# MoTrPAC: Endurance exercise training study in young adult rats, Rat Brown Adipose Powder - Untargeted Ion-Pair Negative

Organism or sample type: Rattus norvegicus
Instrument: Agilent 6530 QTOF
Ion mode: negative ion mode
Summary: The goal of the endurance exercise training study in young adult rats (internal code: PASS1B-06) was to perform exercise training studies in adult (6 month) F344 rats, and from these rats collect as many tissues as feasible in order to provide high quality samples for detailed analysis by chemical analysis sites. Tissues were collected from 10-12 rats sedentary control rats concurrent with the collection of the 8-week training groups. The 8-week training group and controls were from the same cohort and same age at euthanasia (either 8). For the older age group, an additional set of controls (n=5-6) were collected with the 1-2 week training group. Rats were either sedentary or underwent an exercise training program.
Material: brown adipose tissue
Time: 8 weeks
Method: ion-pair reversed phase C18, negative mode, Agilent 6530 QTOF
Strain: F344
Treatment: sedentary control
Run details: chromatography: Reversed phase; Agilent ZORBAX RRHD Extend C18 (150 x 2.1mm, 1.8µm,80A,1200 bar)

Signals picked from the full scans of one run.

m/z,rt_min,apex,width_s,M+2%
59.015,0.31,2.1e4,8,-
310.203,0.31,1.3e4,7,-
756.961,1.04,1.3e4,7,-
465.021,1.04,1.2e4,8,-
500.992,1.09,1.7e5,7,17
762.982,1.09,1.3e5,7,-
1122.953,1.09,3.9e4,7,43
141.022,1.11,3.6e5,7,-
598.972,1.11,2.2e5,7,26
680.977,1.11,1.9e5,7,25
418.987,1.11,1.9e5,7,17
696.952,1.11,1.8e5,7,31
778.957,1.11,1.7e5,7,33
321.007,1.11,1.5e5,7,8
614.946,1.11,1.5e5,7,32
516.966,1.11,1.5e5,7,24
794.931,1.11,1.2e5,7,41
860.962,1.11,1.2e5,7,35
876.937,1.11,1.1e5,7,40
712.926,1.11,9.9e4,7,38
434.961,1.11,9.7e4,7,23
958.942,1.11,9.3e4,7,41
336.981,1.11,8.4e4,7,17
942.967,1.11,7.7e4,7,34
974.917,1.11,7.3e4,7,52
892.912,1.11,7.0e4,7,52
532.941,1.11,6.7e4,7,28
1040.948,1.11,6.4e4,7,45
1056.922,1.11,6.3e4,7,49
156.996,1.11,6.2e4,7,8
810.906,1.11,5.5e4,6,48
630.921,1.11,5.5e4,7,36
1024.973,1.11,4.8e4,8,37
239.001,1.11,4.5e4,7,-
1138.928,1.11,4.3e4,7,56
1072.897,1.11,4.2e4,7,-
990.892,1.11,3.9e4,6,57
1154.902,1.11,3.7e4,6,-
728.901,1.11,2.8e4,6,-
908.886,1.11,2.6e4,6,60
1074.898,1.11,2.5e4,6,27
1156.902,1.11,2.5e4,7,-
450.935,1.11,2.3e4,7,-
1170.878,1.11,2.2e4,6,-
352.956,1.11,2.0e4,7,-
1088.873,1.11,2.0e4,6,-
826.880,1.11,1.4e4,6,-
730.899,1.11,1.3e4,7,-
1006.867,1.11,1.3e4,6,-
59.016,1.13,6.1e4,12,-
156.991,1.18,3.0e4,4,-
217.003,1.19,1.7e4,4,-
220.119,1.21,9.9e4,4,-
146.082,1.21,3.9e4,4,-
316.117,1.23,5.3e4,5,-
179.056,1.23,4.7e4,4,-
104.036,1.23,2.3e4,4,-
477.222,1.23,2.1e4,4,-
239.077,1.23,2.0e4,4,-
638.327,1.23,1.8e4,4,-
131.047,1.23,1.6e4,3,-
410.128,1.24,9.9e4,3,-
145.062,1.24,8.6e4,4,-
285.113,1.24,2.9e4,4,-
667.231,1.24,2.7e4,3,16
214.049,1.24,2.4e4,4,-
242.080,1.24,2.3e4,5,-
402.165,1.24,2.2e4,4,-
325.126,1.24,1.1e4,8,-
381.111,1.26,1.5e5,5,7
660.157,1.26,4.5e4,4,-
785.172,1.26,2.7e4,3,36
792.245,1.26,2.6e4,3,-
910.186,1.26,2.4e4,3,27
1035.200,1.26,1.8e4,3,45
917.259,1.26,1.5e4,4,-
763.226,1.26,1.5e4,4,-
1160.215,1.26,1.4e4,3,-
499.052,1.28,1.7e5,5,20
749.082,1.28,1.2e5,4,32
874.096,1.28,1.2e5,4,38
624.067,1.28,9.6e4,4,26
631.139,1.28,7.8e4,5,-
999.110,1.28,7.8e4,4,44
756.154,1.28,6.5e4,4,-
881.168,1.28,5.9e4,4,-
1124.125,1.28,5.6e4,4,-
1131.197,1.28,4.9e4,4,41
1006.182,1.28,4.9e4,4,-
79.958,1.28,4.0e4,7,-
506.125,1.28,3.9e4,4,-
1126.122,1.28,2.8e4,4,-
839.122,1.28,2.2e4,4,-
589.093,1.28,1.9e4,4,-
964.136,1.28,1.8e4,4,-
1008.180,1.28,1.7e4,4,-
883.166,1.28,1.7e4,4,-
1089.151,1.28,1.6e4,4,-
991.174,1.28,1.2e4,4,-
714.108,1.28,1.2e4,4,-
616.131,1.28,1.1e4,4,-
124.008,1.29,4.5e5,8,4
249.023,1.29,2.0e5,6,10
880.150,1.29,5.6e4,4,-
755.136,1.29,5.4e4,4,-
1005.165,1.29,3.2e4,4,-
505.107,1.31,8.4e4,4,-
630.121,1.31,7.7e4,4,-
636.176,1.31,5.1e4,4,-
886.205,1.31,4.3e4,4,-
637.191,1.31,2.9e4,4,-
364.093,1.31,2.3e4,6,-
887.220,1.31,2.1e4,4,-
762.207,1.31,1.9e4,4,-
380.092,1.31,1.9e4,5,-
761.191,1.31,1.9e4,4,-
1011.219,1.31,1.4e4,4,-
511.162,1.33,3.2e4,4,-
310.126,1.33,1.7e4,5,-
387.165,1.33,1.6e4,4,-
88.041,1.34,4.7e4,5,-
367.106,1.34,4.6e4,4,-
130.063,1.34,4.4e4,4,-
452.139,1.34,3.1e4,4,-
397.117,1.34,2.2e4,4,-
427.128,1.34,2.2e4,4,-
595.318,1.34,1.2e4,4,-
228.082,1.38,2.6e4,4,-
125.018,1.38,2.4e4,4,-
353.096,1.38,2.0e4,4,-
457.170,1.39,2.1e4,4,-
369.101,1.41,1.6e4,4,-
140.013,1.43,4.2e4,5,-
116.072,1.43,2.8e4,7,-
242.080,1.43,2.0e4,8,-
78.960,1.43,1.8e4,6,-
323.079,1.43,1.1e4,5,-
303.013,1.64,1.3e4,10,-
111.020,1.73,2.0e4,8,-
306.033,1.81,1.4e4,9,-
148.044,1.81,1.2e4,9,-
230.047,1.81,1.2e4,9,-
980.017,1.83,6.2e5,3,5
1037.931,1.83,1.7e5,3,9
982.991,1.83,5.9e4,4,-
1051.946,1.83,2.6e4,5,-
955.971,1.83,1.9e4,5,-
226.083,1.83,1.3e4,11,-
388.036,1.83,1.1e4,10,-
141.017,1.89,1.6e4,30,-
299.007,1.96,1.9e4,22,-
217.003,2.01,3.4e4,28,-
556.971,2.01,1.1e4,17,50
381.010,2.02,1.9e4,20,-
463.013,2.02,1.4e4,19,-
374.993,2.02,1.1e4,22,-
474.968,2.04,1.1e4,23,-
234.976,2.06,1.9e4,33,36
480.985,2.07,1.1e4,21,-
180.067,2.21,2.6e4,8,-
333.143,2.21,1.3e4,6,-
283.164,2.22,1.1e4,7,-
151.026,2.26,5.1e4,13,-
452.083,2.32,1.1e4,24,-
288.077,2.36,2.0e4,21,-
370.080,2.36,1.5e4,23,-
117.929,2.37,1.3e4,17,-
374.157,2.39,4.3e4,8,4
283.164,2.39,3.9e4,7,-
130.088,2.39,2.6e4,8,-
289.184,2.39,2.6e4,7,-
436.243,2.39,2.4e4,7,-
430.224,2.39,1.8e4,7,-
359.150,2.39,1.8e4,9,-
518.246,2.39,1.5e4,8,-
380.177,2.39,1.3e4,9,-
512.227,2.39,1.2e4,7,-
589.319,2.39,1.2e4,7,-
243.062,2.41,6.1e4,13,-
365.169,2.41,2.2e4,9,-
212.091,2.41,1.9e4,11,-
130.945,2.41,1.8e4,16,-
447.172,2.41,1.6e4,9,-
441.153,2.41,1.4e4,10,-
396.139,2.41,1.4e4,10,-
442.262,2.41,1.3e4,7,-
294.096,2.42,1.1e4,21,-
116.929,2.46,1.2e5,16,-
359.004,2.49,1.2e4,16,101
216.854,2.54,1.1e4,102,-
217.003,2.56,2.9e4,22,-
381.009,2.56,1.4e4,19,-
463.012,2.56,1.1e4,16,-
299.006,2.57,1.5e4,19,-
374.993,2.57,1.1e4,17,-
267.074,3.64,1.7e4,9,-
245.971,3.74,1.7e4,8,-
331.046,3.74,1.6e4,8,-
183.971,3.74,1.5e4,5,-
315.081,3.77,3.2e4,10,4
